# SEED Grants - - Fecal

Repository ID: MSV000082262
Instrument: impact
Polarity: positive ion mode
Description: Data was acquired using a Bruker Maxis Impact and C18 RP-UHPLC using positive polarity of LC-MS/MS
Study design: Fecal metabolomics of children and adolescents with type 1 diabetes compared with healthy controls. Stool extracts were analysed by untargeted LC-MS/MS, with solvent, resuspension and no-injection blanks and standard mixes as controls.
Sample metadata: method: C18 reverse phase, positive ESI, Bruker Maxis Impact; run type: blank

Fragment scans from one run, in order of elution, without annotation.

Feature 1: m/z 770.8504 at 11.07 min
- 768.728 (2);
- 768.525 (2);
- 768.119 (4);
- 767.926 (2);
- 767.801 (3);
- 753.268 (2);
- 430.914 (11);
- 362.927 (25);
- 309.992 (2);
- 296.992 (3);
- 294.939 (8);
- 265.963 (6);
- 227.953 (4);
- 226.951 (100);
- 158.963 (23);
- 90.975 (5)

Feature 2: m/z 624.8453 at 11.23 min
- 623.032 (14);
- 622.029 (100);
- 558.015 (4);
- 540.005 (13);
- 477.988 (5);
- 415.971 (2);
- 393.971 (2);
- 226.950 (6);
- 216.922 (6);
- 158.964 (3)

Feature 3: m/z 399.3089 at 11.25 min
- 399.309 (100);
- 397.299 (3);
- 129.987 (15);
- 90.976 (4)

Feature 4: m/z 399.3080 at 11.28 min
- 399.308 (100);
- 397.297 (3);
- 158.964 (3);
- 129.986 (21);
- 90.975 (4)

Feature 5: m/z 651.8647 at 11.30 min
- 362.926 (3);
- 338.108 (20);
- 337.104 (100);
- 243.940 (10);
- 226.952 (26);
- 175.034 (3);
- 158.963 (9);
- 135.003 (4);
- 129.986 (2);
- 90.977 (4)

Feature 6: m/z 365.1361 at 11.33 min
- 365.135 (89);
- 243.100 (7);
- 226.952 (22);
- 161.017 (4);
- 158.964 (63);
- 90.976 (100)

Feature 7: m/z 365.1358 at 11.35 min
- 365.136 (88);
- 243.099 (6);
- 226.952 (21);
- 161.018 (5);
- 158.964 (65);
- 90.976 (100)

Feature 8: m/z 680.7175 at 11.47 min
- 680.718 (49);
- 678.459 (4);
- 366.139 (27);
- 365.135 (100);
- 337.105 (57);
- 270.975 (14);
- 243.941 (3);
- 226.952 (20);
- 158.962 (7);
- 135.002 (14);
- 129.987 (6)

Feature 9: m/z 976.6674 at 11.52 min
- 976.672 (100);
- 634.878 (9);
- 566.885 (15);
- 498.902 (20);
- 469.927 (4);
- 431.924 (5);
- 430.916 (61);
- 363.924 (4);
- 362.925 (50);
- 337.107 (5);
- 294.939 (14);
- 283.265 (3);
- 265.964 (17);
- 227.202 (6);
- 226.951 (98);
- 158.964 (8);
- 135.004 (4);
- 90.977 (5)

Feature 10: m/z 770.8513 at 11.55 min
- 768.521 (2);
- 768.454 (2);
- 768.045 (2);
- 498.902 (2);
- 431.912 (3);
- 430.914 (17);
- 362.925 (18);
- 296.991 (2);
- 294.940 (8);
- 265.963 (6);
- 226.952 (100);
- 226.903 (2);
- 216.925 (2);
- 158.963 (18);
- 129.987 (2);
- 90.975 (5)

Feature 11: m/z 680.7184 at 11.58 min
- 680.715 (58);
- 678.471 (4);
- 525.352 (3);
- 367.140 (4);
- 366.142 (17);
- 365.136 (100);
- 338.109 (8);
- 337.104 (56);
- 270.976 (19);
- 226.953 (14);
- 216.915 (3);
- 205.079 (3);
- 158.963 (8);
- 135.001 (9);
- 129.988 (6);
- 90.978 (3)

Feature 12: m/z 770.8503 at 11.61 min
- 768.305 (2);
- 768.122 (2);
- 767.921 (3);
- 767.539 (2);
- 753.271 (2);
- 498.897 (3);
- 430.913 (12);
- 362.928 (25);
- 294.939 (8);
- 265.964 (3);
- 227.956 (3);
- 226.951 (100);
- 158.964 (14);
- 90.977 (5)

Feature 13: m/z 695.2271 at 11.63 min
- 695.228 (77);
- 692.479 (7);
- 692.077 (6);
- 681.460 (6);
- 680.967 (11);
- 680.725 (8);
- 680.466 (21);
- 352.896 (11);
- 226.950 (100);
- 218.920 (18);
- 217.082 (11);
- 216.924 (38);
- 158.963 (21);
- 90.978 (7);
- 80.948 (8)

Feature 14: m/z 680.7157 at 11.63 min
- 680.715 (41);
- 367.142 (3);
- 366.142 (19);
- 365.135 (100);
- 341.059 (3);
- 338.114 (9);
- 337.104 (46);
- 270.978 (19);
- 265.958 (4);
- 226.950 (15);
- 158.963 (5);
- 135.002 (12);
- 129.987 (3);
- 90.978 (3)

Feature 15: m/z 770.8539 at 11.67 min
- 767.521 (2);
- 430.916 (12);
- 363.926 (2);
- 362.926 (23);
- 294.937 (5);
- 265.963 (4);
- 228.958 (2);
- 227.957 (3);
- 226.951 (100);
- 158.964 (16);
- 90.976 (7)

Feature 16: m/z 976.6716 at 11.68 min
- 976.671 (72);
- 770.844 (5);
- 702.859 (6);
- 634.872 (7);
- 566.890 (17);
- 498.900 (19);
- 431.916 (7);
- 430.914 (63);
- 362.928 (50);
- 294.937 (12);
- 270.978 (6);
- 265.961 (7);
- 255.239 (3);
- 227.952 (3);
- 227.208 (4);
- 226.951 (100);
- 158.963 (11);
- 90.975 (6)

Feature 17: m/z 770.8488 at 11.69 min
- 768.124 (2);
- 767.789 (2);
- 767.525 (3);
- 498.907 (3);
- 431.919 (2);
- 430.914 (17);
- 362.926 (25);
- 294.940 (9);
- 265.960 (5);
- 228.955 (3);
- 227.955 (3);
- 226.951 (100);
- 158.964 (14);
- 90.975 (4)

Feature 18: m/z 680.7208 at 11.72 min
- 680.718 (46);
- 678.481 (3);
- 438.287 (4);
- 367.138 (6);
- 366.138 (22);
- 365.135 (100);
- 338.107 (6);
- 337.106 (56);
- 270.975 (15);
- 265.961 (4);
- 226.951 (18);
- 158.964 (7);
- 135.001 (17)

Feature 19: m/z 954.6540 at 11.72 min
- 954.657 (100);
- 566.881 (3);
- 430.916 (3);
- 420.889 (3);
- 379.915 (4);
- 362.924 (5);
- 270.978 (9);
- 265.957 (4);
- 227.198 (3);
- 226.950 (15);
- 158.967 (4);
- 135.000 (3)

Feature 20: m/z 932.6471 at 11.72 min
- 932.645 (100);
- 430.914 (6);
- 362.929 (9);
- 352.898 (4);
- 283.261 (5);
- 265.964 (9);
- 255.234 (4);
- 226.952 (39);
- 216.922 (6);
- 158.965 (15);
- 135.002 (4)

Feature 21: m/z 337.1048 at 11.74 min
- 337.105 (100);
- 335.185 (11);
- 135.001 (3)

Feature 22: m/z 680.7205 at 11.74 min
- 680.716 (48);
- 366.141 (21);
- 365.136 (100);
- 343.224 (3);
- 338.107 (7);
- 337.106 (45);
- 270.976 (17);
- 265.966 (5);
- 226.952 (19);
- 158.964 (11);
- 135.002 (11);
- 107.967 (3);
- 90.976 (5)

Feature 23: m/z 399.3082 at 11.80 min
- 399.308 (100);
- 397.323 (4);
- 397.296 (5);
- 265.961 (3);
- 197.974 (3);
- 158.961 (3);
- 129.987 (24);
- 90.975 (6)

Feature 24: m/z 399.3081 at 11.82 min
- 399.307 (100);
- 226.950 (2);
- 197.975 (3);
- 129.987 (22);
- 90.976 (5)

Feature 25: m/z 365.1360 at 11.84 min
- 365.137 (76);
- 363.215 (3);
- 243.101 (3);
- 226.951 (28);
- 161.016 (4);
- 159.969 (2);
- 158.964 (57);
- 105.032 (3);
- 90.976 (100)

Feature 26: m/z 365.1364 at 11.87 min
- 365.136 (80);
- 363.213 (3);
- 226.951 (19);
- 161.019 (4);
- 158.964 (47);
- 105.032 (4);
- 90.976 (100)

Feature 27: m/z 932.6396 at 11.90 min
- 932.643 (100);
- 430.917 (6);
- 401.933 (5);
- 391.904 (4);
- 362.923 (8);
- 311.294 (4);
- 294.940 (4);
- 270.978 (4);
- 265.962 (10);
- 227.200 (4);
- 226.951 (40);
- 216.924 (4);
- 158.963 (5);
- 135.004 (7)

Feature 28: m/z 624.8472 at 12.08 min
- 623.032 (16);
- 622.030 (100);
- 558.019 (4);
- 540.006 (10);
- 477.990 (4);
- 455.988 (2);
- 226.951 (7);
- 216.923 (5);
- 158.965 (4)
